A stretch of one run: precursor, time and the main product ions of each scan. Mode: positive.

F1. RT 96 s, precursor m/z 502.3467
strong (>30%): 443.2758 502.3475
medium (5-30%): 339.2892 399.2448 459.2504
weak (<5%): 104.1085 120.9659 161.0175 164.0100 313.2758 319.2829 361.2721 405.3516 485.3549

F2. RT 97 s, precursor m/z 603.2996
strong (>30%): 459.2485 518.3239 603.2966
medium (5-30%): 542.1921
weak (<5%): 100.1134 313.2698 540.2472 545.3244

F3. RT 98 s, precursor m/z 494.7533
strong (>30%): 462.2937 463.7454
medium (5-30%): 88.1162 464.2729

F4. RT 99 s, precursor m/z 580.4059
strong (>30%): 184.0732 522.3534
medium (5-30%): 580.4077

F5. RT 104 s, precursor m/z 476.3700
strong (>30%): 476.3728
medium (5-30%): 313.2717 433.2274 441.3246
weak (<5%): 85.0313 95.0913 144.1067 194.9998 203.0919 393.2150 415.2221 458.2165 459.2609 459.3452

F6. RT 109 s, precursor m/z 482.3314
strong (>30%): 341.2962 464.3028
medium (5-30%): 283.1724 310.3023 339.2895 340.2966 421.2629

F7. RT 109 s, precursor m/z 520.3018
strong (>30%): 457.2029 489.7817
medium (5-30%): 104.1084 136.9511 184.0721 401.1604 416.2052 421.2478 459.2158 460.2386 461.2412 461.2729 475.2047 475.2230 498.7726 498.7936 503.3112 504.3630

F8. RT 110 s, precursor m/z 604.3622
strong (>30%): 604.3636
medium (5-30%): 88.1134 490.2402 543.1848
weak (<5%): 104.1067 240.2643 240.2731 240.2796 241.2699 467.1972 492.2379 507.4281 517.2598 542.2196 543.1583 544.3161 544.3382 602.4316

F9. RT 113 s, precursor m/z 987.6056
strong (>30%): 480.3071 987.6035
medium (5-30%): 339.2861 367.2839 508.3030
weak (<5%): 462.2975 532.3553 927.4697

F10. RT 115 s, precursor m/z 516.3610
strong (>30%): 516.3615
medium (5-30%): 268.2997 457.2914
weak (<5%): 104.1088 161.0184 326.3457 327.2922 333.2955 406.3060 413.2613

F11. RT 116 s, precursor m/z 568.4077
strong (>30%): 510.3563
medium (5-30%): 184.0737 492.3467 568.4075

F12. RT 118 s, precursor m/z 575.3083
strong (>30%): 517.2829 575.3143
medium (5-30%): 427.2075
weak (<5%): 59.0628 407.3120 515.2163 516.2633 532.3230 558.3027

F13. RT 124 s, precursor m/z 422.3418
strong (>30%): 255.2329 405.3223 422.3394
medium (5-30%): 327.0406 405.2781
weak (<5%): 327.0272 387.3275

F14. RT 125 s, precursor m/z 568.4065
strong (>30%): 510.3551
medium (5-30%): 184.0731 492.3454 568.4011

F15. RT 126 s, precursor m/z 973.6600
strong (>30%): 510.3550 973.6610

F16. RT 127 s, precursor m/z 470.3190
strong (>30%): 427.2807 470.3223
medium (5-30%): 161.0176 409.2671
weak (<5%): 347.3156

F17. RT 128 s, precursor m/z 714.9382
strong (>30%): 464.3145 714.9411
medium (5-30%): 292.2966 310.3065 441.2109 446.2994 459.2185 465.3200 564.2197 655.4266 656.2598
weak (<5%): 390.2766 502.2558

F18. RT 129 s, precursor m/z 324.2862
strong (>30%): 324.2875
medium (5-30%): 84.0826 101.0585 139.0164 181.0623 223.1112 223.1445 279.0937 282.1808 289.1709 289.2672
weak (<5%): 81.0741 85.0619 113.0619 191.1728 214.2135 222.1505 282.1591

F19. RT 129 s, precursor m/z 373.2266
strong (>30%): 295.1940 313.3322 373.2316
medium (5-30%): 59.0628 264.2414 331.9509 338.2823 355.2019 355.2180 355.2524 355.3117 356.1084 356.1201 356.1876 356.2195 356.2827
weak (<5%): 85.0313

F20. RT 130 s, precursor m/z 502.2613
strong (>30%): 441.2092 502.2647
medium (5-30%): 443.2573 459.2362
weak (<5%): 161.9627 174.9592 439.7900

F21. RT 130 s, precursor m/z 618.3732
strong (>30%): 558.4431 618.3682
medium (5-30%): 88.1133 533.3347 557.4429 560.2775 576.4518 582.2065 583.4059

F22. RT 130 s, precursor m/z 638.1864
strong (>30%): 638.1884
medium (5-30%): 318.2753 510.2577 526.2196
weak (<5%): 122.0559 174.9723 316.2735 316.3131 479.7150 509.7498 524.1995 578.3849 578.4138 636.1508

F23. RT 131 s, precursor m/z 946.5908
strong (>30%): 464.3138 946.5956
medium (5-30%): 292.2953 310.3095 441.2003 446.3032 459.2180 613.2340 656.2604 843.4561 845.6139 845.6419 904.5056 922.4890 922.5250
weak (<5%): 483.3233 649.3951 861.4639

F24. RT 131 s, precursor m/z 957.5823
strong (>30%): 486.2942 957.5820
medium (5-30%): 292.3019 310.3132 426.3493 443.2586 446.2961 464.3161 494.2782 494.3198 656.2597 834.5607 875.5795 904.5027 922.5089 926.5234
weak (<5%): 897.6194 927.0333

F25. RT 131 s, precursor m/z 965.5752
strong (>30%): 649.4028 845.6218 965.5671
medium (5-30%): 904.5132 905.6468 922.5268
weak (<5%): 459.2180 861.4730

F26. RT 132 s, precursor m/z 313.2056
strong (>30%): 295.1942
medium (5-30%): 91.0557 149.0236 205.0880

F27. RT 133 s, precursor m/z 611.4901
strong (>30%): 295.1946 551.4334
weak (<5%): 355.2132

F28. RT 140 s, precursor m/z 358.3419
strong (>30%): 341.0945
medium (5-30%): 59.0629 88.1133 256.9649 358.3415

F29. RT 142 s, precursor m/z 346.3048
strong (>30%): 346.3043
medium (5-30%): 98.9851 174.9937 252.9982 268.2999 329.0071
weak (<5%): 58.0685 176.9896 250.9981

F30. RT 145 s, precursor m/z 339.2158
strong (>30%): 321.2140
medium (5-30%): 84.0816 98.9761 100.1081 102.1309 142.1255 158.9998 172.1409 183.1386 219.0135 219.0526 238.1574 256.1938 256.9697 321.2010
weak (<5%): 89.1161 219.0259

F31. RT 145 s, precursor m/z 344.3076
strong (>30%): 327.0785 344.3085
medium (5-30%): 251.0007 268.3000 327.0118
weak (<5%): 58.0691 98.9850 152.0611 174.9931 215.0320 327.1971

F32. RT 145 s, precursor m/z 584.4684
strong (>30%): 526.3776 584.4735
medium (5-30%): 133.0885 184.0729 329.3042 371.2273 480.2367 497.2722 508.3718 525.3647 525.3862 554.3411 567.4453
weak (<5%): 177.1138 185.0768 524.2530

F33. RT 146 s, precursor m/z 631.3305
strong (>30%): 487.2848 546.3507 631.3310
weak (<5%): 341.3053

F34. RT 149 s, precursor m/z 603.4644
strong (>30%): 321.2108 603.4689
medium (5-30%): 395.1743 473.3736 473.3831 542.2183 542.2410
weak (<5%): 473.3647 543.2357

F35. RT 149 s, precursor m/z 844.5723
strong (>30%): 844.5760
medium (5-30%): 659.6119
weak (<5%): 184.0765 352.2789 447.2182 506.2937 546.3517 562.2187 562.3001 573.4874 659.5748 841.9208

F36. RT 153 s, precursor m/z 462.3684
strong (>30%): 184.0739 462.3752
medium (5-30%): 86.0984 88.1139 125.0013 324.9858 341.0220 402.1605 445.1240
weak (<5%): 427.3124

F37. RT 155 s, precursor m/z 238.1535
strong (>30%): 84.0852 88.1135 154.0974 238.1549
medium (5-30%): 95.0253 98.9863 109.0416 112.0485 112.0548 137.0359 137.0730 155.1152 165.1270 179.0791 196.1092 196.9243 221.1347 221.1532

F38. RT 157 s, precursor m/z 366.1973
strong (>30%): 88.1128 279.0954 366.2010
medium (5-30%): 201.0452 279.0739 279.1950 283.1796 348.2029 349.3012
weak (<5%): 254.9093 266.1882 324.2480 348.9895

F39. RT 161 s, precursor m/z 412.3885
strong (>30%): 59.0637 412.3883
medium (5-30%): 88.1125 100.1150 102.1233 256.2680 325.2863 394.3651 395.2723
weak (<5%): 85.0328 269.1569 311.2292 352.1648

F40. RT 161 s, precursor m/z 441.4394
strong (>30%): 88.1131 321.2132 424.3414 441.4396
medium (5-30%): 59.0647 381.2205 381.2700
weak (<5%): 89.1214 354.2059

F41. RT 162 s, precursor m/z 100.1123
strong (>30%): 55.0581 83.0874 100.1142

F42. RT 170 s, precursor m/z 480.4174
strong (>30%): 88.1142 339.2922 372.9765
medium (5-30%): 58.0691 59.0690 83.0878 85.0288 308.3202 478.8784

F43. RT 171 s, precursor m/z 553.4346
strong (>30%): 466.3274
medium (5-30%): 88.1128 294.3163 312.3300 448.3155 495.3587

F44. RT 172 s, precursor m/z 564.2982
strong (>30%): 443.2217 504.2755 564.2962
medium (5-30%): 461.2303

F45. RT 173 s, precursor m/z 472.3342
strong (>30%): 429.2952 472.3390
medium (5-30%): 161.0181 315.1776 411.2848
weak (<5%): 311.2905 349.3286

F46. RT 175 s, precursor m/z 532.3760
strong (>30%): 473.3009 532.3798
medium (5-30%): 473.2619 515.3530
weak (<5%): 104.1088 146.9864 233.1929 403.2296 449.2486 497.3791 515.4124

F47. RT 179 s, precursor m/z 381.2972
strong (>30%): 381.2998
medium (5-30%): 172.9450 260.9580 363.3062
weak (<5%): 88.1110 102.1305 154.9326 195.1205 214.9902 216.9355 276.9885 279.0937 280.0988 280.1623 320.9771 321.2117 323.2248 364.3133

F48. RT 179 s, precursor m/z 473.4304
strong (>30%): 88.1133 473.4305
weak (<5%): 413.2694

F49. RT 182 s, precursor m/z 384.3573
strong (>30%): 59.0632 324.2279
medium (5-30%): 88.1138 102.1286 255.1223 288.9348 297.2259 323.2265 367.2683 367.3502
weak (<5%): 310.2166 326.3051 342.2433 367.2292

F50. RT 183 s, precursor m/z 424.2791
strong (>30%): 323.2259 424.2822
medium (5-30%): 239.1480 308.2918 364.2484 383.2805 407.3362
weak (<5%): 133.0878 237.1465 341.2390 383.2393

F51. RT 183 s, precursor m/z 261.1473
strong (>30%): 98.9761 140.0043 141.0056 158.9998
medium (5-30%): 99.9794 141.0150 141.0422 159.0336 160.0375 200.0459 201.0320 201.0524 219.0921 220.0981
weak (<5%): 54.9932

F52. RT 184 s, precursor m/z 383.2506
strong (>30%): 323.2264
medium (5-30%): 383.2522
weak (<5%): 309.2081

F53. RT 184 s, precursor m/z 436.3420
strong (>30%): 149.0247 391.2831 436.3480
medium (5-30%): 100.1122 127.0202 167.0330 353.1961 365.3210 367.2781 367.2990 401.3300 418.2521 419.3064
weak (<5%): 137.1025 165.0325 261.1454 340.3104 391.3071

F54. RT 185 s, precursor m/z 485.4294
strong (>30%): 323.2261 324.2296 485.4286
medium (5-30%): 100.1134 365.2545 365.2954 383.2505 384.2472 384.2813 425.2111 425.2850 425.3187 425.3522 427.2778
weak (<5%): 307.2437

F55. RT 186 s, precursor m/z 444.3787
strong (>30%): 324.2270 444.3844
medium (5-30%): 59.0628 100.1131 309.2166 310.2155 323.2228 384.2549
weak (<5%): 383.2485

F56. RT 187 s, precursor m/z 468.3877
strong (>30%): 468.3942
medium (5-30%): 89.0620 283.1730 307.2460 367.2827 408.3208 451.3681
weak (<5%): 85.0309 133.0830 177.1120 239.1553 327.3143 366.2834 367.3123 433.2616 433.3755 451.1909

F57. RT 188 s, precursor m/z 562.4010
strong (>30%): 562.4044
medium (5-30%): 88.1136 367.2863 431.2671 502.2615 509.2426
weak (<5%): 250.1799 387.2018 391.2743 399.2716 449.2661 457.2189 461.2265 471.4031 502.3255 517.3803 526.1769 544.3977

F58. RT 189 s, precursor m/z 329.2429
strong (>30%): 329.2434
medium (5-30%): 98.9849
weak (<5%): 80.9736 174.9932 176.9906 251.0003 252.9983 255.1204 311.3082 312.1807 312.2978

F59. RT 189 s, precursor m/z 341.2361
strong (>30%): 323.2254
medium (5-30%): 341.2379
weak (<5%): 265.0586

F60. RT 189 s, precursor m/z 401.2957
strong (>30%): 323.2331 341.3592
medium (5-30%): 59.0630 88.1132 272.1562 312.3009 318.1529 323.2161 327.1631 341.0992 383.2591 383.3268 383.3393 384.2802
weak (<5%): 311.2811 311.2984 328.3141 340.3606

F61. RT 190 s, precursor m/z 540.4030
strong (>30%): 88.1125
medium (5-30%): 195.0918 327.1975 372.9716 400.9878 444.2794 468.2039 482.2972 505.1161 505.4740 523.4245
weak (<5%): 368.2898

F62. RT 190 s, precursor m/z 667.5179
strong (>30%): 667.5182
medium (5-30%): 309.2094 323.2260 607.4941
weak (<5%): 383.2468

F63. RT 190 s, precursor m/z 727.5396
strong (>30%): 667.5165
medium (5-30%): 309.2088 323.2255 383.2503 443.2684 607.4940 727.5382

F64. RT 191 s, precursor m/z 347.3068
strong (>30%): 269.9656 329.2980 330.0052
medium (5-30%): 57.0774 84.0836 97.0640 98.9866 167.9406 174.9919 209.9480 227.0637 252.0041 253.2530 253.9970 287.1168 305.1513 329.9597
weak (<5%): 118.0690

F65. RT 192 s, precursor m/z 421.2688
strong (>30%): 169.0251 421.2743
medium (5-30%): 113.0004 257.0038 314.0030 326.0420 339.2104
weak (<5%): 146.9850 282.0134 301.0049 338.1915

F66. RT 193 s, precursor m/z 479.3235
strong (>30%): 88.1131 479.3257
medium (5-30%): 59.0638 89.1180 323.2270 419.2235
weak (<5%): 309.1977 309.2160 389.2456 437.2897

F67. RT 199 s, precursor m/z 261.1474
strong (>30%): 98.9768 140.0018 200.0554
medium (5-30%): 99.0113 99.9789 141.0031 141.0414 158.9985 159.0336 160.0034 160.0377 178.0596 201.0639 201.0968 220.0651
weak (<5%): 244.1941

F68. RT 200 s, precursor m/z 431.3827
strong (>30%): 373.1936 388.2161 401.2229 416.2434 431.3875
medium (5-30%): 216.1422 241.1424 244.1894 256.1758 312.2966 344.1558 349.2542 356.1762 370.9843 371.2263 373.2168 387.2155 389.2464

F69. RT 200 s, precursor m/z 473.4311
strong (>30%): 88.1125 413.2715 473.4337
medium (5-30%): 301.1468 415.2936

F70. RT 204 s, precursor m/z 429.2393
strong (>30%): 429.2375
medium (5-30%): 383.3323
weak (<5%): 88.1168 100.1100

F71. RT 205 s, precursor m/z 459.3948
strong (>30%): 459.3995
medium (5-30%): 59.0642 88.1140 399.2934
weak (<5%): 69.0480 102.1332 175.0462 287.1748 294.9203 325.1459 376.2596 399.1542 442.2754

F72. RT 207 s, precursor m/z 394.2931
strong (>30%): 149.0232 150.0250 151.0282 394.2926
medium (5-30%): 57.0702 71.0913 88.1148 102.1259 152.0299 167.0371 169.0377 195.1196 271.9733 281.1638 282.1571 334.1411 377.2601 377.3343

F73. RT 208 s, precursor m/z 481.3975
strong (>30%): 88.1142 481.3979
medium (5-30%): 89.1154 266.2064 340.2892 413.2587 421.2094 421.3078 452.3058 464.1187 464.3976
weak (<5%): 264.1332 298.0755 327.2855 361.0408 380.2242 423.2990 423.3302

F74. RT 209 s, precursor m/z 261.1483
strong (>30%): 98.9763 159.0317
medium (5-30%): 88.1100 96.9562 99.9800 101.0086 140.0039 140.9698 141.0043 158.9948 159.9992 160.0289 160.0405 200.9698 201.0279 201.0693 201.0981 219.0714

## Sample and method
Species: Mus musculus
Sample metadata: health: diabetic; material: sciatic nerve; enos background: +/+; genotype: db/db
Data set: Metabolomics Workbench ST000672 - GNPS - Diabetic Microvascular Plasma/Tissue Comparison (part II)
